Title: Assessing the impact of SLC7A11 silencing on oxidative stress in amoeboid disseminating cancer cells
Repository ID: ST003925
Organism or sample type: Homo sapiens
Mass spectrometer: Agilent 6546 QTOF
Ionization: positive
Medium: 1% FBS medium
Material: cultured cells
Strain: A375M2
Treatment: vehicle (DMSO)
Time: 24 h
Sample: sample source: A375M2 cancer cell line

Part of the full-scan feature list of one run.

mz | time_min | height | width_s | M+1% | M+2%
653.061 | 8.04 | 1.0e4 | 5 | - | -
103.074 | 8.04 | 7.7e3 | 4 | - | -
844.988 | 8.04 | 6.5e3 | 8 | - | -
385.242 | 8.04 | 6.5e3 | 6 | - | -
495.326 | 8.04 | 6.2e3 | 5 | - | -
277.123 | 8.04 | 5.5e3 | 9 | - | -
529.381 | 8.04 | 5.3e3 | 10 | - | -
690.191 | 8.06 | 2.3e4 | 4 | 34 | -
224.088 | 8.06 | 1.3e4 | 10 | - | -
823.009 | 8.06 | 1.3e4 | 4 | - | -
320.119 | 8.06 | 1.0e4 | 5 | - | -
276.130 | 8.06 | 9.6e3 | 7 | - | -
112.037 | 8.06 | 6.0e3 | 17 | - | -
312.047 | 8.06 | 5.5e3 | 10 | - | -
632.072 | 8.06 | 5.4e3 | 9 | - | -
521.332 | 8.06 | 5.4e3 | 9 | - | -
633.071 | 8.06 | 5.3e3 | 9 | - | -
209.127 | 8.08 | 8.7e3 | 12 | - | -
510.172 | 8.08 | 8.1e3 | 5 | - | -
254.148 | 8.08 | 7.7e3 | 4 | - | -
313.083 | 8.09 | 1.9e4 | 16 | - | -
203.072 | 8.09 | 1.4e4 | 17 | - | -
153.065 | 8.09 | 1.0e4 | 17 | - | -
1320.372 | 8.09 | 9.6e3 | 16 | - | -
1514.957 | 8.09 | 9.1e3 | 7 | - | -
433.508 | 8.09 | 7.7e3 | 16 | - | -
108.043 | 8.09 | 7.2e3 | 16 | - | -
1475.354 | 8.09 | 7.1e3 | 15 | - | -
1188.278 | 8.09 | 5.1e3 | 15 | 97 | -
433.685 | 8.09 | 5.0e3 | 9 | - | -
433.382 | 8.11 | 2.1e4 | 15 | - | -
268.081 | 8.11 | 1.7e4 | 16 | - | -
199.070 | 8.11 | 1.3e4 | 14 | - | -
259.106 | 8.11 | 9.7e3 | 12 | - | -
1386.372 | 8.11 | 9.2e3 | 15 | - | -
259.036 | 8.11 | 7.2e3 | 12 | - | -
162.021 | 8.11 | 6.0e3 | 17 | - | -
433.562 | 8.11 | 5.2e3 | 10 | 87 | -
383.190 | 8.13 | 3.2e4 | 8 | 25 | -
648.048 | 8.13 | 1.8e4 | 10 | - | -
277.116 | 8.13 | 1.4e4 | 9 | - | -
267.090 | 8.13 | 1.4e4 | 7 | - | -
213.534 | 8.13 | 1.1e4 | 20 | - | -
1065.193 | 8.13 | 6.5e3 | 17 | - | -
437.159 | 8.13 | 6.3e3 | 4 | - | -
202.015 | 8.13 | 5.6e3 | 6 | - | -
102.090 | 8.14 | 3.3e4 | 7 | - | -
252.169 | 8.14 | 2.9e4 | 6 | - | -
360.199 | 8.14 | 2.3e4 | 6 | - | -
169.096 | 8.14 | 1.7e4 | 6 | - | -
1080.175 | 8.14 | 1.1e4 | 19 | - | -
1101.151 | 8.14 | 9.6e3 | 9 | 54 | 29
561.193 | 8.14 | 9.3e3 | 6 | - | -
471.202 | 8.14 | 9.1e3 | 6 | - | -
1064.207 | 8.14 | 8.1e3 | 18 | - | -
266.184 | 8.14 | 8.1e3 | 5 | - | -
925.189 | 8.14 | 6.7e3 | 19 | - | -
296.130 | 8.14 | 6.5e3 | 11 | - | -
483.252 | 8.14 | 6.0e3 | 5 | - | -
490.156 | 8.14 | 5.6e3 | 10 | - | -
1513.302 | 8.14 | 5.3e3 | 16 | - | -
342.040 | 8.14 | 5.2e3 | 19 | - | -
1255.131 | 8.14 | 5.1e3 | 18 | - | -
537.182 | 8.16 | 1.2e4 | 10 | - | -
247.073 | 8.16 | 1.0e4 | 13 | - | -
890.244 | 8.16 | 8.0e3 | 16 | - | -
354.163 | 8.16 | 7.4e3 | 8 | - | -
329.075 | 8.16 | 7.2e3 | 12 | - | -
433.553 | 8.16 | 5.5e3 | 16 | - | -
100.075 | 8.18 | 9.2e3 | 18 | - | -
129.995 | 8.18 | 7.4e3 | 16 | - | -
295.073 | 8.18 | 6.6e3 | 16 | - | -
112.021 | 8.18 | 6.3e3 | 15 | - | -
433.640 | 8.18 | 6.1e3 | 13 | - | -
314.087 | 8.18 | 5.6e3 | 9 | - | -
433.849 | 8.18 | 5.4e3 | 14 | - | -
1316.375 | 8.18 | 5.2e3 | 10 | 128 | -
1321.383 | 8.18 | 5.1e3 | 6 | - | -
376.115 | 8.19 | 2.2e4 | 15 | 24 | -
230.046 | 8.19 | 1.8e4 | 16 | - | -
1513.455 | 8.19 | 1.5e4 | 6 | 126 | -
1319.369 | 8.19 | 1.4e4 | 16 | - | -
202.081 | 8.19 | 1.0e4 | 11 | - | -
1336.341 | 8.19 | 1.0e4 | 16 | 74 | -
433.484 | 8.19 | 9.6e3 | 15 | - | -
433.533 | 8.19 | 8.0e3 | 16 | 54 | -
145.060 | 8.19 | 7.8e3 | 16 | - | -
181.059 | 8.19 | 7.7e3 | 17 | - | -
114.000 | 8.19 | 7.3e3 | 16 | - | -
187.052 | 8.19 | 6.0e3 | 16 | - | -
102.054 | 8.19 | 5.9e3 | 17 | - | -
1386.871 | 8.19 | 5.7e3 | 15 | - | -
1602.935 | 8.19 | 5.5e3 | 14 | - | -
1532.930 | 8.19 | 5.5e3 | 14 | 94 | -
433.721 | 8.19 | 5.0e3 | 14 | - | -
202.052 | 8.21 | 3.3e4 | 16 | - | -
184.041 | 8.21 | 3.1e4 | 16 | 18 | -
127.061 | 8.21 | 2.6e4 | 16 | - | -
1297.892 | 8.21 | 1.8e4 | 6 | 53 | -
128.033 | 8.21 | 1.7e4 | 15 | - | -
340.093 | 8.21 | 1.7e4 | 16 | 26 | -
258.089 | 8.21 | 1.6e4 | 16 | 23 | -
239.083 | 8.21 | 1.6e4 | 15 | 15 | -
129.065 | 8.21 | 1.2e4 | 11 | - | -
233.057 | 8.21 | 1.1e4 | 11 | - | -
185.037 | 8.21 | 8.7e3 | 16 | - | -
1385.371 | 8.21 | 7.8e3 | 15 | 120 | -
231.042 | 8.21 | 7.6e3 | 17 | - | -
156.010 | 8.21 | 7.0e3 | 16 | - | -
1525.436 | 8.21 | 6.7e3 | 13 | 45 | -
1309.379 | 8.21 | 6.3e3 | 13 | 90 | -
136.038 | 8.21 | 6.1e3 | 16 | - | -
1316.363 | 8.21 | 6.0e3 | 14 | 111 | -
1308.380 | 8.21 | 5.9e3 | 14 | 119 | -
1601.439 | 8.21 | 5.9e3 | 13 | 125 | -
433.497 | 8.21 | 5.5e3 | 5 | - | -
1524.942 | 8.21 | 5.4e3 | 11 | 104 | -
130.049 | 8.23 | 3.1e4 | 17 | - | -
768.531 | 8.23 | 2.1e4 | 7 | 47 | 15
259.073 | 8.23 | 1.5e4 | 18 | - | -
433.408 | 8.23 | 1.3e4 | 16 | 31 | -
142.031 | 8.23 | 1.2e4 | 18 | - | -
433.434 | 8.23 | 1.1e4 | 16 | 44 | -
107.059 | 8.23 | 9.3e3 | 16 | - | -
269.073 | 8.23 | 7.6e3 | 16 | - | -
183.057 | 8.23 | 7.0e3 | 9 | - | -
213.067 | 8.23 | 6.0e3 | 16 | - | -
433.584 | 8.23 | 6.0e3 | 14 | 73 | -
229.062 | 8.23 | 5.3e3 | 14 | - | -
433.665 | 8.23 | 5.3e3 | 13 | - | -
266.094 | 8.23 | 5.2e3 | 14 | - | -
257.075 | 8.23 | 5.2e3 | 18 | - | -
433.593 | 8.23 | 5.2e3 | 6 | 84 | -
160.041 | 8.24 | 1.9e4 | 17 | - | -
1042.229 | 8.24 | 1.5e4 | 16 | 53 | -
433.460 | 8.24 | 1.1e4 | 16 | - | -
438.090 | 8.24 | 1.0e4 | 19 | - | -
410.096 | 8.24 | 9.5e3 | 19 | - | -
510.173 | 8.24 | 8.9e3 | 5 | - | -
1404.343 | 8.24 | 6.4e3 | 15 | 93 | -
339.200 | 8.24 | 6.0e3 | 10 | - | -
437.105 | 8.24 | 5.5e3 | 17 | - | -
463.190 | 8.26 | 1.1e4 | 6 | - | -
1495.332 | 8.26 | 7.0e3 | 16 | 65 | 67
304.075 | 8.26 | 5.5e3 | 13 | - | -
289.064 | 8.28 | 2.3e4 | 16 | 17 | -
1335.339 | 8.28 | 1.8e4 | 16 | - | -
1473.354 | 8.28 | 1.8e4 | 16 | 67 | -
1063.206 | 8.28 | 1.8e4 | 18 | - | -
905.211 | 8.28 | 1.4e4 | 18 | - | -
267.090 | 8.28 | 1.3e4 | 6 | - | -
214.032 | 8.28 | 1.2e4 | 16 | - | -
361.105 | 8.28 | 1.2e4 | 11 | - | -
129.073 | 8.28 | 7.0e3 | 16 | - | -
433.631 | 8.28 | 7.0e3 | 14 | - | -
433.443 | 8.28 | 6.5e3 | 5 | 73 | -
1386.885 | 8.28 | 5.2e3 | 13 | - | -
562.178 | 8.28 | 5.1e3 | 12 | - | -
1041.226 | 8.29 | 3.2e4 | 18 | - | -
1079.173 | 8.29 | 2.5e4 | 18 | - | -
1511.301 | 8.29 | 1.2e4 | 17 | 69 | -
724.505 | 8.29 | 9.8e3 | 5 | 48 | -
326.075 | 8.29 | 9.5e3 | 19 | - | -
1043.242 | 8.29 | 6.2e3 | 8 | - | -
1321.368 | 8.29 | 6.2e3 | 16 | - | -
827.756 | 8.29 | 6.2e3 | 8 | 141 | -
369.210 | 8.31 | 3.0e4 | 7 | 21 | -
521.304 | 8.31 | 2.8e4 | 6 | 31 | -
197.988 | 8.31 | 1.7e4 | 19 | - | -
362.757 | 8.31 | 1.6e4 | 8 | 52 | -
1085.185 | 8.31 | 8.5e3 | 9 | 37 | -
649.045 | 8.31 | 7.6e3 | 9 | - | -
353.216 | 8.31 | 7.1e3 | 5 | - | -
512.243 | 8.31 | 5.1e3 | 10 | - | -
476.208 | 8.33 | 1.4e4 | 6 | 26 | -
631.070 | 8.33 | 1.4e4 | 9 | 31 | -
823.008 | 8.33 | 1.4e4 | 6 | - | -
909.225 | 8.33 | 1.1e4 | 9 | 48 | -
536.268 | 8.33 | 1.0e4 | 5 | - | -
633.058 | 8.33 | 1.0e4 | 19 | - | -
257.055 | 8.33 | 8.6e3 | 6 | - | -
531.165 | 8.33 | 8.2e3 | 4 | - | -
144.064 | 8.33 | 8.0e3 | 5 | - | -
228.082 | 8.33 | 8.0e3 | 5 | - | -
294.104 | 8.33 | 6.9e3 | 10 | - | -
1117.119 | 8.33 | 6.7e3 | 7 | - | -
725.170 | 8.33 | 5.6e3 | 10 | 84 | -
204.529 | 8.33 | 5.1e3 | 19 | - | -
1102.151 | 8.33 | 5.1e3 | 6 | 67 | -
477.099 | 8.34 | 2.5e4 | 6 | 19 | -
396.257 | 8.34 | 2.3e4 | 8 | 24 | -
669.024 | 8.34 | 1.5e4 | 6 | 25 | -
653.059 | 8.34 | 1.2e4 | 6 | - | -
684.992 | 8.34 | 1.2e4 | 8 | - | -
844.987 | 8.34 | 1.1e4 | 4 | - | -
493.065 | 8.34 | 7.7e3 | 5 | - | -
860.955 | 8.34 | 6.8e3 | 4 | - | -
252.142 | 8.34 | 5.4e3 | 11 | - | -
499.081 | 8.36 | 6.4e3 | 5 | - | -
691.005 | 8.36 | 6.2e3 | 5 | - | -
123.116 | 8.38 | 2.4e4 | 16 | 15 | -
180.929 | 8.38 | 1.7e4 | 17 | - | -
469.360 | 8.38 | 1.7e4 | 5 | 32 | -
397.303 | 8.38 | 1.6e4 | 5 | - | -
327.152 | 8.38 | 7.5e3 | 7 | - | -
230.888 | 8.38 | 7.2e3 | 15 | - | -
321.150 | 8.38 | 6.5e3 | 10 | - | -
529.379 | 8.38 | 5.7e3 | 9 | - | -
804.506 | 8.38 | 5.5e3 | 5 | - | -
768.531 | 8.39 | 3.3e4 | 5 | 44 | 15
202.106 | 8.39 | 1.7e4 | 16 | - | -
295.138 | 8.39 | 1.4e4 | 9 | 20 | 70
727.657 | 8.39 | 1.1e4 | 5 | - | -
727.514 | 8.39 | 1.0e4 | 6 | - | -
218.938 | 8.39 | 1.0e4 | 18 | - | -
235.117 | 8.39 | 9.6e3 | 10 | - | -
727.802 | 8.39 | 9.3e3 | 7 | - | -
848.599 | 8.39 | 9.0e3 | 8 | 105 | -
119.034 | 8.39 | 8.1e3 | 6 | - | -
345.235 | 8.39 | 7.5e3 | 7 | - | -
376.892 | 8.39 | 5.5e3 | 16 | - | -
278.904 | 8.39 | 5.3e3 | 18 | - | -
229.153 | 8.41 | 7.8e3 | 10 | - | -
727.945 | 8.41 | 7.7e3 | 7 | - | -
200.928 | 8.41 | 6.7e3 | 17 | - | -
328.268 | 8.41 | 6.2e3 | 16 | - | -
100.963 | 8.41 | 5.9e3 | 15 | - | -
588.820 | 8.41 | 5.8e3 | 48 | - | -
116.940 | 8.43 | 3.0e4 | 16 | - | -
428.826 | 8.43 | 1.9e4 | 18 | - | -
198.939 | 8.43 | 1.6e4 | 18 | 23 | 22
1052.711 | 8.43 | 1.2e4 | 17 | 51 | -
158.968 | 8.43 | 6.5e3 | 19 | - | -
102.925 | 8.44 | 2.9e4 | 17 | - | -
298.868 | 8.44 | 1.5e4 | 16 | - | -
246.933 | 8.44 | 9.7e3 | 17 | - | -
453.278 | 8.44 | 9.0e3 | 5 | - | -
258.880 | 8.44 | 7.2e3 | 23 | - | -
320.850 | 8.44 | 5.5e3 | 17 | - | -
724.505 | 8.46 | 2.4e4 | 5 | 50 | 15
993.493 | 8.46 | 9.9e3 | 5 | - | -
374.902 | 8.46 | 8.9e3 | 17 | - | -
282.891 | 8.46 | 7.4e3 | 15 | - | -
397.216 | 8.46 | 6.9e3 | 7 | - | -
993.305 | 8.46 | 6.2e3 | 11 | - | -
831.748 | 8.46 | 6.0e3 | 6 | - | -
709.649 | 8.46 | 5.5e3 | 9 | - | -
828.083 | 8.48 | 2.5e4 | 6 | 94 | -
709.930 | 8.48 | 2.1e4 | 5 | - | -
710.072 | 8.48 | 1.9e4 | 6 | - | -
709.788 | 8.48 | 1.7e4 | 6 | - | -
578.362 | 8.48 | 1.7e4 | 8 | 31 | -
827.917 | 8.48 | 1.6e4 | 7 | 198 | -
710.217 | 8.48 | 1.4e4 | 6 | - | -
710.360 | 8.48 | 1.1e4 | 5 | - | -
993.297 | 8.48 | 8.9e3 | 5 | - | -
827.746 | 8.48 | 8.1e3 | 4 | - | -
541.344 | 8.48 | 7.9e3 | 7 | 38 | -
565.321 | 8.48 | 7.9e3 | 10 | - | -
295.091 | 8.48 | 7.1e3 | 7 | - | -
302.890 | 8.48 | 6.5e3 | 16 | - | -
993.899 | 8.48 | 6.3e3 | 6 | - | -
372.868 | 8.48 | 6.1e3 | 46 | - | -
621.315 | 8.48 | 5.2e3 | 4 | - | -
275.108 | 8.49 | 1.4e4 | 11 | - | -
335.241 | 8.49 | 1.1e4 | 5 | - | -
156.064 | 8.49 | 6.9e3 | 17 | - | -
490.986 | 8.49 | 6.2e3 | 17 | - | -
390.879 | 8.51 | 3.3e4 | 17 | - | -
209.090 | 8.51 | 3.1e4 | 18 | 16 | -
255.095 | 8.51 | 2.7e4 | 14 | 16 | -
293.042 | 8.51 | 1.9e4 | 14 | - | -
144.101 | 8.51 | 1.7e4 | 11 | - | -
565.311 | 8.51 | 1.5e4 | 7 | 33 | -
214.926 | 8.51 | 1.5e4 | 20 | - | -
438.267 | 8.51 | 1.1e4 | 5 | - | -
117.930 | 8.51 | 1.0e4 | 16 | - | -
109.942 | 8.51 | 9.2e3 | 17 | - | -
334.725 | 8.51 | 8.9e3 | 10 | 50 | -
136.930 | 8.51 | 8.1e3 | 16 | - | -
102.942 | 8.51 | 6.2e3 | 16 | - | -
236.908 | 8.51 | 5.2e3 | 20 | - | -
351.241 | 8.53 | 2.8e4 | 12 | 65 | -
249.155 | 8.53 | 2.0e4 | 5 | - | -
469.005 | 8.53 | 1.4e4 | 16 | 20 | -
460.250 | 8.53 | 1.1e4 | 5 | - | -
521.304 | 8.53 | 9.9e3 | 5 | - | -
869.607 | 8.53 | 6.8e3 | 5 | 83 | -
745.523 | 8.53 | 6.2e3 | 5 | - | -
506.952 | 8.53 | 5.7e3 | 14 | - | -
566.312 | 8.53 | 5.5e3 | 10 | - | -
485.355 | 8.53 | 5.5e3 | 8 | - | -
604.788 | 8.53 | 5.4e3 | 15 | - | -
869.440 | 8.53 | 5.4e3 | 7 | 119 | -
118.945 | 8.53 | 5.3e3 | 13 | - | -
445.633 | 8.54 | 3.4e4 | 5 | 83 | -
176.970 | 8.54 | 3.2e4 | 18 | - | -
155.080 | 8.54 | 2.5e4 | 6 | - | -
548.370 | 8.54 | 1.6e4 | 10 | 59 | -
406.782 | 8.54 | 1.3e4 | 5 | 59 | -
340.743 | 8.54 | 1.1e4 | 4 | 45 | -
456.791 | 8.54 | 8.2e3 | 4 | - | -
193.137 | 8.54 | 7.7e3 | 16 | - | -
126.935 | 8.54 | 7.3e3 | 15 | - | -
239.965 | 8.54 | 6.5e3 | 18 | - | -
237.083 | 8.54 | 6.1e3 | 5 | - | -
912.573 | 8.56 | 1.3e4 | 5 | 48 | -
848.764 | 8.56 | 1.2e4 | 6 | 106 | -
336.566 | 8.56 | 1.2e4 | 5 | 85 | -
295.126 | 8.56 | 1.0e4 | 4 | - | -
645.933 | 8.56 | 1.0e4 | 4 | - | -
376.772 | 8.56 | 7.5e3 | 4 | - | -
728.223 | 8.56 | 6.9e3 | 5 | - | -
286.199 | 8.56 | 6.9e3 | 5 | - | -
430.958 | 8.56 | 6.5e3 | 5 | - | -
745.808 | 8.56 | 6.3e3 | 7 | - | -
848.924 | 8.58 | 2.0e4 | 6 | 51 | -
1051.708 | 8.58 | 1.7e4 | 17 | - | -
1334.883 | 8.58 | 1.5e4 | 6 | 41 | 36
727.936 | 8.58 | 1.4e4 | 5 | - | -
1335.885 | 8.58 | 1.2e4 | 7 | 45 | -
727.793 | 8.58 | 1.2e4 | 7 | - | -
728.084 | 8.58 | 1.0e4 | 5 | - | -
140.949 | 8.58 | 9.3e3 | 19 | - | -
1151.723 | 8.58 | 7.8e3 | 4 | 76 | -
1018.907 | 8.58 | 7.2e3 | 5 | - | -
727.650 | 8.58 | 6.9e3 | 4 | - | -
849.598 | 8.58 | 6.0e3 | 8 | - | -
706.509 | 8.59 | 2.7e4 | 5 | - | -
133.075 | 8.59 | 2.4e4 | 5 | - | -
705.791 | 8.59 | 1.6e4 | 3 | - | -
1007.682 | 8.59 | 1.5e4 | 5 | 59 | 22
849.257 | 8.59 | 1.3e4 | 5 | - | -
706.651 | 8.59 | 1.2e4 | 5 | - | -
852.915 | 8.59 | 1.1e4 | 4 | 85 | -
618.071 | 8.59 | 1.1e4 | 5 | - | -
1023.301 | 8.59 | 1.1e4 | 6 | - | -
617.821 | 8.59 | 1.1e4 | 5 | - | -
848.756 | 8.59 | 1.0e4 | 8 | 125 | -
852.747 | 8.59 | 9.5e3 | 5 | 103 | -
617.945 | 8.59 | 9.0e3 | 4 | - | -
829.747 | 8.59 | 7.2e3 | 4 | 151 | -
1023.897 | 8.59 | 6.4e3 | 3 | - | -
1018.314 | 8.59 | 6.1e3 | 6 | - | -
1018.502 | 8.59 | 5.9e3 | 8 | - | -
1030.686 | 8.59 | 5.7e3 | 4 | - | -
987.905 | 8.61 | 2.7e4 | 5 | 39 | -
988.506 | 8.61 | 2.5e4 | 5 | - | -
823.255 | 8.61 | 1.8e4 | 6 | - | -
824.256 | 8.61 | 1.7e4 | 5 | - | -
988.704 | 8.61 | 1.7e4 | 8 | - | -
987.704 | 8.61 | 1.3e4 | 4 | - | -
1023.698 | 8.61 | 9.2e3 | 4 | - | -
1018.709 | 8.61 | 8.7e3 | 6 | - | -
1023.498 | 8.61 | 8.1e3 | 3 | - | -
1031.085 | 8.61 | 6.9e3 | 5 | - | -
1023.098 | 8.61 | 6.8e3 | 6 | - | -
995.688 | 8.61 | 6.4e3 | 4 | - | -
1234.632 | 8.61 | 6.3e3 | 5 | - | -
992.299 | 8.61 | 5.5e3 | 4 | - | -
1018.306 | 8.61 | 5.4e3 | 6 | - | -
992.506 | 8.61 | 5.1e3 | 4 | - | -
988.709 | 8.63 | 1.9e4 | 5 | - | -
455.940 | 8.63 | 8.6e3 | 16 | - | -
1234.881 | 8.63 | 8.4e3 | 5 | - | -
242.915 | 8.64 | 1.7e4 | 17 | - | -
613.014 | 8.64 | 1.6e4 | 13 | - | -
450.115 | 8.64 | 1.6e4 | 7 | 23 | -
150.039 | 8.64 | 1.5e4 | 15 | - | -
299.059 | 8.64 | 1.4e4 | 20 | - | -
310.018 | 8.64 | 1.2e4 | 14 | - | -
124.060 | 8.64 | 1.1e4 | 14 | - | -
138.021 | 8.64 | 8.2e3 | 15 | - | -
264.897 | 8.64 | 6.8e3 | 14 | - | -
613.897 | 8.64 | 6.0e3 | 16 | - | -
523.926 | 8.64 | 5.5e3 | 7 | - | -
276.019 | 8.66 | 2.2e4 | 13 | - | -
377.994 | 8.66 | 1.7e4 | 15 | 25 | 22
120.011 | 8.66 | 1.5e4 | 15 | - | -
461.957 | 8.66 | 1.4e4 | 14 | - | -
434.842 | 8.66 | 1.1e4 | 35 | - | -
591.913 | 8.66 | 1.1e4 | 14 | 24 | -
122.027 | 8.66 | 1.0e4 | 14 | - | -
246.024 | 8.66 | 1.0e4 | 16 | - | -
418.878 | 8.66 | 1.0e4 | 7 | - | -
597.036 | 8.66 | 9.0e3 | 14 | - | -
399.987 | 8.66 | 7.3e3 | 13 | - | -
607.879 | 8.66 | 6.5e3 | 16 | - | -
764.951 | 8.66 | 6.0e3 | 12 | - | -
127.023 | 8.66 | 5.7e3 | 13 | - | -
141.039 | 8.66 | 5.6e3 | 12 | - | -
277.019 | 8.66 | 5.4e3 | 12 | - | -
152.054 | 8.68 | 2.4e4 | 15 | 18 | 20
166.016 | 8.68 | 1.8e4 | 16 | - | -
152.037 | 8.68 | 1.6e4 | 13 | - | -
353.099 | 8.68 | 8.7e3 | 14 | - | -
375.982 | 8.68 | 8.2e3 | 14 | - | -
378.005 | 8.68 | 8.1e3 | 10 | - | -
110.974 | 8.68 | 7.1e3 | 19 | - | -
183.068 | 8.68 | 6.8e3 | 13 | - | -
